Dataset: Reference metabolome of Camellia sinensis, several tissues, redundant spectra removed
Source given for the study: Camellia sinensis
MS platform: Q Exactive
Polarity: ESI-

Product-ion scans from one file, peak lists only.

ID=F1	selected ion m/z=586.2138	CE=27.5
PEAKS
61.9883: 999

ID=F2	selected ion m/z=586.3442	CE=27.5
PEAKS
61.9883: 999
96.9600: 38

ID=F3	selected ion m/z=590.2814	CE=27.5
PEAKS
61.9883: 999

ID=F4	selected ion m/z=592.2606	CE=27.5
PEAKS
61.9883: 999

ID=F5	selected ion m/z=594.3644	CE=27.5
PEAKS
61.9883: 999

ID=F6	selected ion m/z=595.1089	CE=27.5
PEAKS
59.0137: 64
61.9883: 311
270.9882: 210
298.9832: 193
299.9908: 999
300.9959: 50
314.0069: 118
315.0144: 791
477.0664: 97
595.1089: 717

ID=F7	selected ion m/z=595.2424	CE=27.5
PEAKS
88.9880: 190
96.9601: 725
291.1270: 999
292.1296: 44

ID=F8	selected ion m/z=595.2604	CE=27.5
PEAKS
59.0138: 40
60.9930: 132
61.9883: 88
88.9880: 999
89.0245: 69
96.9601: 43
285.0037: 33
311.9910: 42
312.9988: 230

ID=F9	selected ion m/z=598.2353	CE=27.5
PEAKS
61.9883: 999

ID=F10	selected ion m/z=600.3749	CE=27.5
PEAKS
61.9883: 999

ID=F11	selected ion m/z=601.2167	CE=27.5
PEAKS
96.9601: 999

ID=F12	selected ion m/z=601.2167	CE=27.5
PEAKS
61.9883: 39
96.9601: 999

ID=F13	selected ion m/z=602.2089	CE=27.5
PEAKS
61.9883: 999

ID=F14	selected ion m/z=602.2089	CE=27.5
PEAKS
61.9883: 999

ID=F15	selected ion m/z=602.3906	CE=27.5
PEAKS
61.9883: 999

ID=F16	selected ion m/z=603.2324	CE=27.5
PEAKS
79.9573: 37
96.9601: 999

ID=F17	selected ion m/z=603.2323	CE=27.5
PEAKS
96.9601: 999

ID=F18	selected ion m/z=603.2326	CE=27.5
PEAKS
96.9601: 999

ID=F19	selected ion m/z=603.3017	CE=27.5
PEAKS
59.0136: 34
60.9930: 172
88.0041: 75
88.9880: 999
89.0244: 658

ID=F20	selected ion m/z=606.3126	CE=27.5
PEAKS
61.9883: 999

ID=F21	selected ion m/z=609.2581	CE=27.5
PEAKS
79.9573: 33
96.9601: 999

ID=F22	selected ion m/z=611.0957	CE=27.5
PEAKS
59.0137: 71
61.9882: 59
96.9600: 331
149.0602: 55
167.0708: 58
171.0448: 46
193.0502: 102
253.1224: 82
297.1128: 999
313.1066: 109

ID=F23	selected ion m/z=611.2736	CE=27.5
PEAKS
79.9574: 32
96.9600: 999

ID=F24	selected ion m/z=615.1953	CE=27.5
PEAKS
61.9883: 41
79.9574: 43
96.9601: 999

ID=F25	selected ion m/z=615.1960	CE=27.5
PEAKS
79.9573: 31
96.9601: 999

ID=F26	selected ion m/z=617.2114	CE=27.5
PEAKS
96.9601: 999

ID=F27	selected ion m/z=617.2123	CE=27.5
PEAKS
96.9601: 999

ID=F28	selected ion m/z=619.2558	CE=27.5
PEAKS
416.1642: 129
459.1822: 995
460.1865: 115
473.1989: 158
518.1954: 490
519.1976: 74
532.2107: 74
533.2188: 873
534.2221: 118
619.2555: 999

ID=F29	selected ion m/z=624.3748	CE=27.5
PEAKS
61.9883: 999

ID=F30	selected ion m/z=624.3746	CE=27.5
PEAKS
61.9883: 999

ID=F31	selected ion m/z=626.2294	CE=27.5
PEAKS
61.9883: 999

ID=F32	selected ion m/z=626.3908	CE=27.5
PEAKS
61.9883: 999

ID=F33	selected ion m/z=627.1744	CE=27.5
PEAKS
58.9960: 198
59.0138: 59
74.9911: 32
88.9881: 138
96.9599: 41
102.9859: 999
120.9965: 561
163.0067: 65
300.0266: 39
301.0356: 41

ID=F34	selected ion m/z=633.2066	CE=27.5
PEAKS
79.9573: 32
96.9600: 999

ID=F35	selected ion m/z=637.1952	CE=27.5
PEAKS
79.9573: 632
96.9601: 124
149.0244: 92
150.0322: 293
165.0556: 327
344.1260: 126
359.1497: 385
361.1653: 107
371.1493: 176
637.1953: 999

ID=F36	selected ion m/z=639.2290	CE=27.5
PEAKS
59.0138: 145
96.9601: 623
137.0244: 47
151.0036: 94
166.0271: 320
181.0505: 389
387.1082: 164
402.1319: 132
417.1551: 999
418.1582: 93

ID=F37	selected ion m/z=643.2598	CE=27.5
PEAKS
59.0138: 999
61.9883: 112
96.9600: 60
137.0247: 62
181.0506: 182
196.0740: 254
211.0974: 579
300.0279: 51
421.1862: 277
481.1494: 171

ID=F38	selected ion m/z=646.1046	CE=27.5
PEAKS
61.9883: 133
151.0035: 79
243.0294: 75
255.0299: 208
271.0246: 450
300.0273: 992
301.0341: 287
463.0874: 92
583.1088: 999
584.1124: 152

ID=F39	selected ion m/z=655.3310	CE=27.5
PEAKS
59.0137: 999
61.9882: 31
141.0169: 704
275.0625: 34
535.2747: 31

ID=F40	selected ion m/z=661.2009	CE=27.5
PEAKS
79.9574: 31
96.9601: 999

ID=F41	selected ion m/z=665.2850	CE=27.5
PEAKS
96.9600: 678
307.1217: 999
308.1249: 61

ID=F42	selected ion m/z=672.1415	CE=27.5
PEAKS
151.0037: 110
178.9983: 45
243.0299: 64
255.0296: 193
271.0246: 386
272.0294: 36
300.0272: 830
301.0343: 333
609.1454: 999
610.1487: 137

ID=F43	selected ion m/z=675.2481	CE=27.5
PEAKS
59.0138: 31
61.9883: 36
96.9600: 790
289.1112: 999
290.1147: 63

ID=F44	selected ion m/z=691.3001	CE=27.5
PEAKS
96.9601: 831
305.1061: 999
306.1093: 73

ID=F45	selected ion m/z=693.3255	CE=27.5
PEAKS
59.0139: 137
209.1180: 937
211.1338: 999
212.1366: 70
227.1288: 227
253.0920: 95
445.2063: 84
447.2228: 115
639.3348: 76
693.3233: 272

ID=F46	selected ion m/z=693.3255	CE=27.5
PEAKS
59.0138: 116
209.1180: 999
211.1336: 884
212.1371: 76
227.1284: 237
253.0925: 97
445.2098: 139
447.2210: 69
639.3410: 70
693.3253: 483

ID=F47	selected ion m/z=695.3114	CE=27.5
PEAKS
59.0138: 999
78.9590: 80
695.3105: 374

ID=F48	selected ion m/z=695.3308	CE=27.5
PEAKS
96.9600: 712
307.1217: 999
308.1249: 74

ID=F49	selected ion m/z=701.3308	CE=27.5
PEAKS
59.0137: 133
61.9882: 177
78.9591: 112
96.9601: 108
171.1021: 124
211.1336: 999
223.1342: 118
447.2225: 72
665.3889: 121
701.3320: 179

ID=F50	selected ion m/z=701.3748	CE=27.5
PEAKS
59.0137: 67
183.1389: 60
211.1337: 999
212.1371: 61
253.0928: 35
447.2231: 91

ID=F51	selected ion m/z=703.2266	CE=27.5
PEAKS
120.9965: 999
223.0433: 32

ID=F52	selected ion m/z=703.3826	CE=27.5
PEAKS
61.9882: 724
78.9591: 622
96.9601: 499
109.1273: 427
152.9953: 513
171.1019: 459
188.9723: 404
209.1178: 395
255.2335: 999
277.2161: 992

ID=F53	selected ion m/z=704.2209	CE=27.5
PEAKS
61.9883: 999

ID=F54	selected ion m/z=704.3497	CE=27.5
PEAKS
61.9883: 999

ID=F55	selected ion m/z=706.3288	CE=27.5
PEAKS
61.9883: 999

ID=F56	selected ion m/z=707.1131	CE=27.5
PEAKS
96.9601: 999

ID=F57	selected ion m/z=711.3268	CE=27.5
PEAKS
96.9600: 576
161.0245: 41
307.1217: 999
308.1249: 85
467.1343: 39

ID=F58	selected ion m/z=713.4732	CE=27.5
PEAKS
677.4943: 21
678.4987: 5
713.4731: 999

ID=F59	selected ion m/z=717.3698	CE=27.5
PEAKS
61.9883: 85
83.0501: 44
183.1390: 39
209.1180: 999
210.1213: 61
211.1337: 670
212.1371: 43
227.1286: 145
253.0928: 71
445.2081: 35

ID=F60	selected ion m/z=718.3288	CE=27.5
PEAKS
61.9883: 999

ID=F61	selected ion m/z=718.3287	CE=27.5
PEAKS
61.9883: 999

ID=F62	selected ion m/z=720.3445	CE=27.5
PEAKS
61.9883: 999

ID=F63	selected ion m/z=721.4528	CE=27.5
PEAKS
59.0137: 999
61.9883: 65

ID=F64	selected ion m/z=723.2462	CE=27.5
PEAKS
160.0402: 57
167.0614: 56
171.0928: 58
173.0720: 70
181.0771: 339
199.0876: 242
243.0772: 198
261.0878: 467
381.1299: 999
382.1339: 98

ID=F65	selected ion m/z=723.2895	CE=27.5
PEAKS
96.9600: 658
307.1217: 999
308.1250: 82

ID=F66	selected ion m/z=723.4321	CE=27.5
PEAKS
83.0502: 42
163.1128: 33
209.1180: 999
210.1214: 68
227.1286: 103
253.0925: 73
277.2169: 470
278.2204: 52

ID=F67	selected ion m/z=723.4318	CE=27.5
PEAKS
59.0137: 37
83.0502: 32
209.1180: 746
210.1216: 49
227.1286: 82
235.0820: 53
253.0926: 89
277.2169: 999
278.2204: 104

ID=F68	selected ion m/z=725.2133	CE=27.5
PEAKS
96.9601: 712
291.1270: 999
292.1304: 88

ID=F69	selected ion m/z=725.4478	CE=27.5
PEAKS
83.0502: 46
209.1181: 999
210.1215: 67
227.1285: 89
253.0926: 68
279.2326: 525
280.2359: 58

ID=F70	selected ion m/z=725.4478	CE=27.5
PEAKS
83.0502: 46
209.1181: 999
210.1215: 67
227.1285: 89
253.0926: 68
279.2326: 525
280.2359: 58

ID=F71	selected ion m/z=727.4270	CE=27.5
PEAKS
59.0138: 169
171.1026: 824
172.1059: 38
209.1183: 48
235.0819: 38
253.0926: 87
277.2170: 999
278.2205: 104
279.2327: 46
280.2358: 38

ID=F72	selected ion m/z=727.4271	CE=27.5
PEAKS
59.0138: 137
171.1026: 999
172.1058: 47
209.1181: 34
253.0927: 61
277.2169: 512
278.2202: 52
407.1923: 33

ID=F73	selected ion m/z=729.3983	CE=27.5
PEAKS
61.9883: 999
69.9222: 803
91.8592: 288
104.1263: 300
197.1179: 989
255.2353: 288
277.2164: 481
432.7986: 314
477.4294: 297
729.3958: 578

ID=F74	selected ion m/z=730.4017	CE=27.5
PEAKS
61.9883: 999

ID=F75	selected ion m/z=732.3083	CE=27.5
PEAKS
61.9883: 999

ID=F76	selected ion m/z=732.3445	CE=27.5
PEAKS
61.9883: 999

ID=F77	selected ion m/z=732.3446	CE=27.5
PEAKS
61.9883: 999

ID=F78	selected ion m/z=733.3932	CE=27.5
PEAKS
207.1026: 490
225.1129: 189
235.0821: 143
253.0918: 123
253.2169: 999
443.1910: 88
455.3516: 81
697.4164: 385
698.4175: 122
733.3909: 194

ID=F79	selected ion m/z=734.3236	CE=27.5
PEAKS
61.9883: 999

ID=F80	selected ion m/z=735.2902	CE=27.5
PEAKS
61.9883: 999
71.0138: 58
79.9573: 80
80.9651: 439
94.9808: 103
148.9911: 45
164.9861: 87
209.1180: 77
225.0071: 137
735.2888: 556

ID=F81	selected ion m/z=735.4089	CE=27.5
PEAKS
61.9882: 51
209.1180: 583
210.1222: 37
227.1291: 156
235.0818: 85
253.0927: 84
253.2170: 999
254.2212: 113
489.3058: 81
735.4083: 373

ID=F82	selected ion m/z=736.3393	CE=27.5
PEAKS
61.9883: 999

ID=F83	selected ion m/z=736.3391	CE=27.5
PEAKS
61.9883: 999

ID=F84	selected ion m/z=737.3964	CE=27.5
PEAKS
59.0138: 70
61.9883: 999
71.0137: 32
80.9651: 33
83.0502: 41
96.9599: 40
209.1180: 994
210.1214: 66
227.1286: 157
253.0923: 49

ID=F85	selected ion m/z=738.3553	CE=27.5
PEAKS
61.9883: 999
96.9601: 41

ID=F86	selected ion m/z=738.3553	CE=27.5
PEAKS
61.9883: 999

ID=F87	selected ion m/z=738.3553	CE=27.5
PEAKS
61.9883: 999

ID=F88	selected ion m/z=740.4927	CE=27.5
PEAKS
61.9883: 999

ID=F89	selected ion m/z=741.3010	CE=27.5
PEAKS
79.9573: 37
96.9601: 999

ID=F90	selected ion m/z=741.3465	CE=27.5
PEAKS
209.1181: 999
210.1219: 82
227.1289: 226
235.0812: 34
253.0921: 49
445.2081: 110
637.3248: 35
741.3453: 294

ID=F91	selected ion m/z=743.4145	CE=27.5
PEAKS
78.9589: 999
152.9959: 555
209.1189: 276
211.1335: 486
277.2173: 410
281.2485: 518
283.1276: 157
283.2648: 267
431.2184: 157
447.2214: 171

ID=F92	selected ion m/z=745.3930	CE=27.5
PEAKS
61.9882: 562
78.9590: 390
197.1176: 904
275.0201: 560
281.2496: 483
300.9981: 530
390.0223: 999
391.0286: 537
509.2902: 429
745.3936: 849

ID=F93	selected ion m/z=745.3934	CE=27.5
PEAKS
61.9883: 137
78.9590: 104
209.1180: 586
227.1290: 132
253.0934: 82
263.2014: 999
264.2049: 72
281.2482: 119
509.2872: 134
745.3873: 278

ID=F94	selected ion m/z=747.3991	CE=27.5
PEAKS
71.0138: 125
79.9573: 190
80.9651: 989
94.9809: 186
122.9757: 119
148.9917: 91
164.9862: 147
225.0074: 169
255.2325: 231
747.3976: 999

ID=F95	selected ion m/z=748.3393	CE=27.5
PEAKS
61.9883: 999

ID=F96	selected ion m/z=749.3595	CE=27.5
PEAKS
59.0137: 42
61.9884: 45
71.0139: 36
72.9930: 39
75.0087: 999
96.9602: 40
209.1181: 722
210.1214: 48
227.1288: 129
253.0925: 43

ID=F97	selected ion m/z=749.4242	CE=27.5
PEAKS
61.9883: 168
209.1179: 395
227.1289: 133
267.2331: 999
307.8580: 93
413.8058: 92
458.6526: 88
503.3214: 93
687.2466: 95
749.4225: 314

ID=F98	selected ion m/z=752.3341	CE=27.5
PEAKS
61.9883: 999

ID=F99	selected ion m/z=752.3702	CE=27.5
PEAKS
61.9883: 999

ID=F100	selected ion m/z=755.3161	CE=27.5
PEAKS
79.9573: 35
96.9601: 999

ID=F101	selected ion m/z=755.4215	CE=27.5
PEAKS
61.9882: 112
96.9600: 187
171.1025: 189
209.1181: 999
210.1213: 73
211.1338: 244
227.1288: 154
253.0927: 90
291.1965: 331
309.2071: 88

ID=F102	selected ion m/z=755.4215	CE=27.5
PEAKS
59.0137: 44
111.0815: 52
197.1181: 262
209.1180: 999
210.1213: 69
211.1336: 48
227.1286: 123
253.0925: 147
291.1963: 109
309.2067: 406

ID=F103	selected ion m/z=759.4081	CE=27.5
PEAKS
59.0138: 45
61.9882: 54
209.1181: 669
227.1283: 202
235.0821: 82
253.0939: 84
253.2169: 999
254.2213: 73
277.2169: 203
759.4130: 52

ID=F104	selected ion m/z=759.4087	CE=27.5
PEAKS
61.9883: 868
78.9589: 470
109.0657: 246
152.9957: 309
207.1024: 999
209.1176: 217
225.1128: 472
253.0926: 237
279.2325: 944
723.4332: 766

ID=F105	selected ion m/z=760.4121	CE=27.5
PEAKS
61.9883: 999

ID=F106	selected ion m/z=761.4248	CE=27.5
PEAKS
61.9883: 231
209.1181: 999
210.1209: 73
227.1289: 231
253.0929: 81
277.2164: 60
279.2326: 610
280.2362: 63
445.2080: 77
761.4252: 329

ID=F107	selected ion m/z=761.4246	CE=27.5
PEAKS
61.9883: 167
209.1181: 574
210.1210: 45
227.1287: 155
235.0818: 71
253.0923: 75
279.2326: 999
280.2372: 95
515.3219: 49
761.4219: 286

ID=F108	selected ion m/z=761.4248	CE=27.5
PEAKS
61.9883: 999
209.1188: 95
279.2328: 135
281.2477: 56

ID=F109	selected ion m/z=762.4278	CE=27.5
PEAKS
61.9883: 999
80.9651: 31

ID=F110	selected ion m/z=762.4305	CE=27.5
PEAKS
61.9883: 999

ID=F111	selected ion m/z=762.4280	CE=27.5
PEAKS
61.9883: 999

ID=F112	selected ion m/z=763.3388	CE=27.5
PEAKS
60.9930: 167
88.9880: 999
89.0243: 35
209.1181: 35

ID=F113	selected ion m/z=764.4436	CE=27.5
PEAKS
61.9883: 999
80.9651: 82

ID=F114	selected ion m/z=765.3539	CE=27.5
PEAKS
60.9931: 176
88.0040: 32
88.9880: 999
89.0244: 232

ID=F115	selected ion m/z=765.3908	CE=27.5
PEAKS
59.0138: 31
61.9883: 40
83.0503: 40
163.1129: 35
209.1181: 999
210.1214: 67
227.1286: 145
253.0925: 45
445.2065: 37

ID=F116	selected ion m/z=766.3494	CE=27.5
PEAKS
61.9883: 999

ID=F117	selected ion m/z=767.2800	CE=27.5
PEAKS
61.9883: 48
79.9574: 36
96.9601: 999

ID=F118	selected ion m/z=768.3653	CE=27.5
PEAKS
61.9883: 999
